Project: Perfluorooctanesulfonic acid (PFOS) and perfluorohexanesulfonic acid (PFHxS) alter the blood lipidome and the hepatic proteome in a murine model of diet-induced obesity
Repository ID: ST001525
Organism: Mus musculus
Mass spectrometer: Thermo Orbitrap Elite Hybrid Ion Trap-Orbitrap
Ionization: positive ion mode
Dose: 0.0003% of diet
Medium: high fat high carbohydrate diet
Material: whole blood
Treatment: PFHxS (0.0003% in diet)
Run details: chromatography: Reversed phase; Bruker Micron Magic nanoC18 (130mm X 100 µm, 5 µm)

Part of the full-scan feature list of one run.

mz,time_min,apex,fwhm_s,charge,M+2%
429.619,45.82,1.9e3,17,-,-
1222.342,45.82,1.9e3,13,-,-
354.596,45.82,1.9e3,16,-,-
487.076,45.82,1.8e3,23,-,-
354.744,45.82,1.8e3,13,-,-
355.674,45.82,1.8e3,18,-,-
405.960,45.82,1.8e3,81,-,-
355.377,45.82,1.8e3,15,-,-
1265.322,45.82,1.8e3,17,-,-
494.049,45.82,1.7e3,13,-,-
471.135,45.82,1.7e3,40,-,-
354.684,45.82,1.7e3,22,-,-
428.615,45.82,1.7e3,32,-,-
354.790,45.82,1.7e3,38,-,-
1072.305,45.82,1.7e3,14,1,-
355.435,45.82,1.6e3,62,-,-
877.177,45.82,1.6e3,28,-,-
354.677,45.82,1.6e3,30,-,-
354.667,45.82,1.6e3,39,-,-
355.598,45.82,1.6e3,26,-,-
430.640,45.82,1.6e3,14,-,-
757.025,45.82,1.6e3,38,-,-
354.723,45.82,1.6e3,23,-,-
354.713,45.82,1.6e3,35,-,-
829.190,45.82,1.5e3,29,-,-
428.380,45.82,1.4e3,53,-,-
1025.214,45.82,1.4e3,69,-,-
1023.215,45.82,1.4e3,65,-,-
428.698,45.82,1.4e3,33,-,-
354.736,45.82,1.3e3,49,-,-
355.492,45.82,1.2e3,69,-,-
428.691,45.91,1.7e3,22,-,-
713.162,45.91,1.5e3,44,-,-
354.574,45.91,1.1e3,38,-,-
354.799,45.91,9.5e2,55,-,-
354.564,45.91,8.4e2,18,-,-
429.684,45.99,1.4e3,30,-,-
354.625,45.99,1.3e3,27,-,-
355.543,45.99,1.2e3,59,-,-
429.469,45.99,1.1e3,29,-,-
355.450,45.99,1.0e3,50,-,-
389.112,45.99,9.3e2,27,-,-
429.615,46.05,1.5e3,36,-,-
355.468,46.05,1.4e3,42,-,-
428.567,46.05,1.2e3,27,-,-
428.437,46.05,1.1e3,43,-,-
428.490,46.12,1.4e3,39,-,-
428.465,46.12,1.2e3,72,-,-
354.587,46.12,1.2e3,29,-,-
428.621,46.12,1.1e3,62,-,-
354.579,46.12,1.0e3,56,-,-
429.553,46.12,9.8e2,29,-,-
354.600,46.12,9.2e2,80,-,-
724.142,46.12,8.9e2,33,-,-
428.368,46.12,7.7e2,19,-,-
355.538,46.20,1.4e3,16,-,-
429.457,46.20,1.2e3,24,-,-
635.146,46.20,1.1e3,18,-,-
354.347,46.20,9.5e2,33,-,-
428.548,46.23,1.5e3,40,-,-
354.661,46.23,1.2e3,71,-,-
355.481,46.23,1.2e3,37,-,-
827.191,46.23,1.1e3,34,-,-
1301.315,46.23,8.9e2,25,-,-
429.532,46.29,1.5e3,51,-,-
587.161,46.29,9.0e2,32,-,-
768.134,46.39,1.3e3,36,1,-
935.219,46.39,1.1e3,63,-,-
751.193,46.39,8.6e2,21,-,-
1024.215,46.39,7.6e2,15,-,-
527.158,46.42,3.5e3,35,1,-
354.725,46.42,2.1e3,19,-,-
636.161,46.42,1.7e3,48,-,-
429.442,46.42,1.4e3,21,-,-
355.590,46.42,9.3e2,25,-,-
428.349,46.42,8.8e2,23,-,-
355.631,46.42,8.5e2,15,-,-
368.339,46.42,8.4e2,15,-,-
430.578,46.42,8.2e2,27,-,-
1009.237,46.47,1.6e3,38,-,-
428.685,46.47,1.5e3,53,-,-
404.943,46.47,1.3e3,30,-,-
355.575,46.47,1.2e3,58,-,-
1228.298,46.47,1.0e3,34,-,-
393.298,46.47,1.0e3,15,-,-
428.645,46.54,1.1e3,44,-,-
355.527,46.58,1.4e3,23,-,-
381.298,46.62,2.6e3,25,-,-
402.988,46.62,2.5e3,143,-,-
354.777,46.62,1.5e3,49,-,-
428.593,46.66,3.1e3,12,-,-
929.265,46.66,2.2e3,48,-,-
355.447,46.66,2.2e3,12,-,-
428.580,46.66,2.2e3,67,-,-
355.423,46.66,1.9e3,30,-,-
485.115,46.66,1.8e3,27,-,-
355.414,46.66,1.7e3,47,-,-
354.337,46.66,1.7e3,41,-,-
428.609,46.66,1.5e3,55,-,-
354.721,46.66,1.5e3,28,-,-
429.772,46.66,1.4e3,37,-,-
430.619,46.66,1.2e3,28,-,-
355.354,46.66,1.1e3,19,-,-
430.470,46.66,1.1e3,44,-,-
355.584,46.66,1.1e3,50,-,-
429.633,46.80,2.0e3,67,-,-
354.632,46.80,1.8e3,44,-,-
355.466,46.80,1.7e3,55,-,-
567.072,46.80,1.1e3,35,-,-
571.184,46.80,1.0e3,55,-,-
355.655,46.80,8.5e2,45,-,-
430.664,46.80,8.3e2,36,-,-
650.177,46.86,5.1e3,25,-,-
928.265,46.86,4.8e3,52,-,-
1095.256,46.86,3.9e3,16,-,-
1147.324,46.86,3.6e3,16,-,-
620.114,46.86,3.2e3,25,-,-
429.613,46.86,2.9e3,35,-,-
429.500,46.86,2.5e3,110,-,-
1155.278,46.86,2.4e3,74,-,-
640.071,46.86,2.3e3,22,-,-
429.587,46.86,2.1e3,47,-,-
1149.325,46.86,2.0e3,22,-,-
851.250,46.86,1.9e3,36,-,-
354.783,46.86,1.6e3,61,-,-
762.590,46.86,1.5e3,58,-,-
760.199,46.86,1.5e3,23,-,-
430.552,46.86,1.3e3,22,-,-
428.449,46.86,1.3e3,89,-,-
820.208,46.86,1.3e3,27,-,-
517.049,46.86,1.3e3,32,-,-
430.773,46.86,9.6e2,41,-,-
411.097,46.93,9.1e2,37,-,-
361.031,47.00,2.2e3,112,-,-
355.513,47.00,1.6e3,36,-,-
354.588,47.00,8.7e2,32,-,-
428.737,47.07,3.0e3,72,-,-
428.567,47.07,1.9e3,93,-,-
429.756,47.07,1.8e3,52,-,-
354.575,47.07,1.5e3,31,-,-
429.485,47.11,2.9e3,15,-,-
429.472,47.11,2.5e3,56,-,-
429.693,47.11,1.9e3,51,-,-
382.045,47.17,1.1e4,53,1,26
427.925,47.17,7.7e3,23,2,-
429.528,47.17,6.0e3,19,-,-
363.022,47.17,5.0e3,27,-,-
355.401,47.17,4.4e3,15,-,-
428.559,47.17,4.3e3,50,1,-
429.477,47.17,4.2e3,23,-,-
723.141,47.17,3.8e3,23,-,-
428.478,47.17,3.7e3,23,-,-
724.143,47.17,3.6e3,15,-,-
428.602,47.17,3.6e3,36,-,-
656.140,47.17,3.5e3,15,-,-
429.651,47.17,3.4e3,36,-,-
429.698,47.17,3.4e3,35,-,-
428.661,47.17,3.4e3,23,-,-
429.494,47.17,3.4e3,53,-,-
429.790,47.17,3.4e3,68,-,-
428.505,47.17,3.3e3,27,-,-
429.710,47.17,3.3e3,36,-,-
553.334,47.17,3.3e3,90,-,-
354.733,47.17,3.3e3,63,-,-
354.669,47.17,3.2e3,63,-,-
354.609,47.17,3.2e3,94,-,-
429.574,47.17,3.2e3,66,-,-
429.600,47.17,3.2e3,59,-,-
429.670,47.17,3.1e3,23,-,-
429.660,47.17,3.1e3,68,-,-
428.647,47.17,3.0e3,27,-,-
428.388,47.17,2.9e3,23,3,-
429.522,47.17,2.9e3,23,-,-
354.705,47.17,2.7e3,39,-,-
476.039,47.17,2.6e3,27,-,-
355.374,47.17,2.6e3,23,-,-
429.765,47.17,2.5e3,88,-,-
354.747,47.17,2.4e3,79,-,-
428.456,47.17,2.4e3,39,-,-
355.528,47.17,2.3e3,93,-,-
429.742,47.17,2.3e3,25,-,-
355.395,47.17,2.3e3,62,-,-
354.738,47.17,2.3e3,19,-,-
523.132,47.17,2.3e3,86,-,-
429.678,47.17,2.2e3,59,-,-
428.712,47.17,2.2e3,39,-,-
429.510,47.17,2.1e3,55,-,-
429.687,47.17,1.9e3,47,-,-
429.645,47.17,1.8e3,62,-,-
428.432,47.17,1.8e3,41,-,-
389.112,47.17,1.8e3,43,-,-
429.749,47.17,1.8e3,36,-,-
1025.215,47.17,1.8e3,77,-,-
428.680,47.17,1.7e3,63,-,-
354.787,47.17,1.7e3,27,-,-
428.575,47.17,1.7e3,61,-,-
354.561,47.17,1.7e3,53,-,-
428.462,47.17,1.7e3,62,-,-
428.523,47.17,1.6e3,71,-,-
384.951,47.17,1.6e3,57,-,-
428.413,47.17,1.4e3,45,-,-
354.604,47.17,1.3e3,37,-,-
429.442,47.31,3.6e3,39,-,-
428.388,47.31,2.4e3,37,3,-
429.720,47.31,2.2e3,55,-,-
355.480,47.31,2.0e3,79,-,-
428.587,47.31,1.9e3,79,-,-
429.568,47.31,1.9e3,39,-,-
428.605,47.31,1.6e3,43,-,-
355.546,47.31,1.4e3,52,-,-
428.546,47.31,1.2e3,20,-,-
383.141,47.45,3.6e3,93,-,-
354.692,47.45,1.8e3,82,-,-
355.637,47.45,1.2e3,28,-,-
430.608,47.45,1.1e3,32,-,-
354.582,47.52,2.2e3,59,-,-
355.458,47.52,2.0e3,37,-,-
355.559,47.52,1.3e3,75,-,-
355.609,47.52,9.4e2,125,-,-
439.203,47.60,1.3e4,81,1,-
609.397,47.60,4.2e3,86,-,-
354.541,47.60,2.1e3,74,-,-
447.081,47.60,1.4e3,23,-,-
460.988,47.60,1.3e3,44,-,-
445.084,47.64,6.2e3,27,-,-
666.462,47.64,3.8e3,63,-,-
735.492,47.64,2.5e3,55,-,-
354.636,47.64,2.2e3,75,-,-
428.716,47.64,1.9e3,51,-,-
558.152,47.64,1.8e3,39,-,-
404.943,47.64,1.8e3,28,-,-
429.451,47.64,1.8e3,37,-,-
789.618,47.64,1.7e3,16,-,-
677.175,47.64,1.7e3,28,-,-
354.676,47.64,1.6e3,106,-,-
429.464,47.64,1.5e3,40,-,-
517.122,47.64,1.3e3,20,-,-
773.076,47.64,1.2e3,22,-,-
355.505,47.78,2.5e3,51,-,-
355.417,47.78,2.4e3,31,-,-
355.408,47.78,2.4e3,78,-,-
354.727,47.78,2.0e3,79,-,-
428.493,47.78,1.6e3,59,-,-
428.634,47.78,1.5e3,114,-,-
443.140,47.78,1.3e3,28,-,-
428.620,47.78,1.3e3,23,-,-
443.104,47.85,9.1e3,68,1,-
355.378,47.85,3.3e3,71,-,-
354.649,47.85,3.2e3,28,-,-
354.591,47.85,3.2e3,87,-,-
354.756,47.85,3.2e3,52,-,-
354.776,47.85,2.9e3,23,-,-
355.495,47.85,2.8e3,12,-,-
354.712,47.85,2.6e3,86,-,-
428.700,47.85,2.4e3,63,-,-
405.961,47.85,1.9e3,80,-,-
355.445,47.85,1.7e3,74,-,-
411.133,47.85,1.6e3,87,-,-
429.778,47.85,1.3e3,27,-,-
401.342,47.91,1.2e4,44,1,-
428.515,47.97,1.9e3,39,-,-
761.587,48.04,1.3e4,48,-,-
506.087,48.04,1.3e4,63,-,-
799.181,48.04,1.1e4,16,1,-
906.258,48.04,1.0e4,16,-,-
951.216,48.04,9.4e3,16,-,-
507.084,48.04,9.3e3,63,-,-
1072.305,48.04,9.1e3,12,-,-
493.049,48.04,8.9e3,63,1,-
624.198,48.04,8.8e3,16,1,-
980.277,48.04,8.1e3,12,1,-
1074.304,48.04,7.9e3,24,-,-
911.212,48.04,7.8e3,12,-,-
850.250,48.04,7.7e3,16,-,-
1221.344,48.04,7.4e3,16,1,83
697.058,48.04,7.4e3,59,-,-
655.139,48.04,7.2e3,16,-,-
985.231,48.04,7.1e3,16,-,-
650.177,48.04,7.0e3,59,-,-
819.209,48.04,6.9e3,36,1,-
1299.318,48.04,6.9e3,12,-,-
908.256,48.04,6.4e3,16,-,-
639.071,48.04,6.4e3,36,1,-
1334.346,48.04,6.1e3,16,-,-
1220.344,48.04,5.9e3,12,-,-
945.198,48.04,5.5e3,32,-,-
1021.238,48.04,5.4e3,16,-,-
1061.227,48.04,5.1e3,28,1,-
713.090,48.04,5.0e3,43,-,-
769.132,48.04,4.8e3,39,-,-
785.129,48.04,4.4e3,35,-,-
633.150,48.04,4.2e3,35,-,-
1265.321,48.04,4.2e3,16,-,-
990.189,48.04,4.2e3,12,-,-
783.571,48.04,3.9e3,48,-,-
639.627,48.04,3.9e3,68,-,-
1023.215,48.04,3.8e3,31,-,-
683.006,48.04,3.3e3,76,-,-
788.614,48.04,3.2e3,46,-,-
1023.237,48.04,3.2e3,39,-,-
699.056,48.04,3.1e3,44,-,-
669.154,48.04,3.0e3,43,-,-
1337.341,48.04,2.9e3,36,-,-
989.189,48.04,2.7e3,48,-,-
473.024,48.04,2.4e3,31,-,-
385.117,48.11,4.1e3,46,-,-
429.435,48.18,2.0e3,47,-,-
433.046,48.23,4.3e3,50,-,-
354.769,48.23,3.0e3,44,-,-
354.782,48.23,3.0e3,39,-,-
428.389,48.23,2.9e3,20,-,-
355.368,48.23,2.9e3,68,-,-
355.473,48.23,2.9e3,90,-,-
355.360,48.23,2.8e3,44,-,-
355.598,48.23,2.6e3,63,-,-
355.450,48.23,2.6e3,35,-,-
355.521,48.23,2.5e3,111,-,-
355.510,48.23,2.5e3,72,-,-
355.401,48.23,2.4e3,31,-,-
429.578,48.23,2.4e3,94,-,-
355.439,48.23,2.1e3,99,-,-
354.735,48.23,2.1e3,28,-,-
354.682,48.23,1.9e3,114,-,-
788.109,48.23,1.8e3,55,-,-
354.787,48.23,1.8e3,44,-,-
384.334,48.23,1.6e3,51,-,-
354.674,48.29,3.5e3,31,-,-
355.324,48.29,2.9e3,43,-,-
355.532,48.29,2.8e3,63,-,-
354.577,48.29,2.4e3,31,-,-
354.729,48.29,2.4e3,15,-,-
354.751,48.29,2.3e3,44,-,-
429.546,48.29,2.1e3,20,-,-
384.987,48.29,2.1e3,32,-,-
355.385,48.29,1.9e3,44,-,-
1042.264,48.37,1.0e4,20,-,-
767.134,48.37,9.1e3,17,1,-
758.567,48.37,8.5e3,36,1,-
654.123,48.37,8.2e3,20,-,-
912.214,48.37,7.5e3,24,-,-
581.101,48.37,7.2e3,63,-,-
435.078,48.37,7.0e3,36,-,-
786.598,48.37,6.9e3,20,-,-
729.140,48.37,6.8e3,36,1,-
1022.237,48.37,6.0e3,17,-,-
763.175,48.37,6.0e3,24,1,-
640.090,48.37,5.9e3,20,-,-
907.258,48.37,5.8e3,20,-,-
419.038,48.37,5.5e3,17,-,-
429.439,48.37,5.4e3,17,-,-
414.064,48.37,4.9e3,44,-,-
1300.318,48.37,4.6e3,20,-,-
565.053,48.37,4.6e3,86,-,-
355.333,48.37,4.6e3,32,-,-
442.011,48.37,4.6e3,36,-,-
698.059,48.37,4.5e3,20,-,-
404.978,48.37,4.5e3,86,-,-
1302.319,48.37,4.3e3,32,-,-
766.156,48.37,4.1e3,32,-,-
852.229,48.37,4.0e3,13,-,-
361.032,48.37,3.8e3,39,-,-
946.198,48.37,3.7e3,32,-,-
354.641,48.37,3.5e3,28,-,-
762.590,48.37,3.3e3,36,-,-
361.060,48.37,3.2e3,83,-,-
420.031,48.37,3.1e3,72,-,-
355.498,48.37,3.0e3,39,-,-
354.721,48.37,3.0e3,16,-,-
355.465,48.37,2.9e3,43,-,-
428.624,48.37,2.8e3,13,-,-
430.441,48.37,2.7e3,23,-,-
428.554,48.37,2.7e3,65,-,-
354.337,48.37,2.7e3,43,-,-
429.425,48.37,2.7e3,28,-,-
772.078,48.37,2.5e3,90,-,-
428.471,48.37,2.2e3,23,-,-
429.703,48.37,2.1e3,28,-,-
355.416,48.37,2.0e3,21,-,-
354.797,48.37,2.0e3,87,-,-
398.117,48.37,2.0e3,32,-,-
355.347,48.37,2.0e3,39,-,-
354.586,48.37,1.9e3,20,-,-
428.563,48.44,2.8e3,40,-,-
355.558,48.44,2.5e3,31,-,-
428.435,48.44,2.3e3,23,-,-
429.642,48.44,2.2e3,35,-,-
428.532,48.44,1.9e3,24,-,-
370.355,48.44,1.8e3,84,-,-
383.044,48.44,1.5e3,24,-,-
428.654,48.44,1.4e3,21,-,-
1334.343,48.76,1.3e4,12,1,74
1008.360,48.76,1.1e4,20,1,95
1096.255,48.76,8.2e3,17,-,-
1333.342,48.76,7.9e3,20,-,-
801.179,48.76,7.5e3,32,-,-
1095.254,48.76,7.3e3,28,-,-
1025.213,48.76,4.2e3,24,-,-
799.159,48.76,2.4e3,23,-,-
710.165,48.76,2.2e3,41,-,-
1148.323,48.83,1.3e4,21,1,-
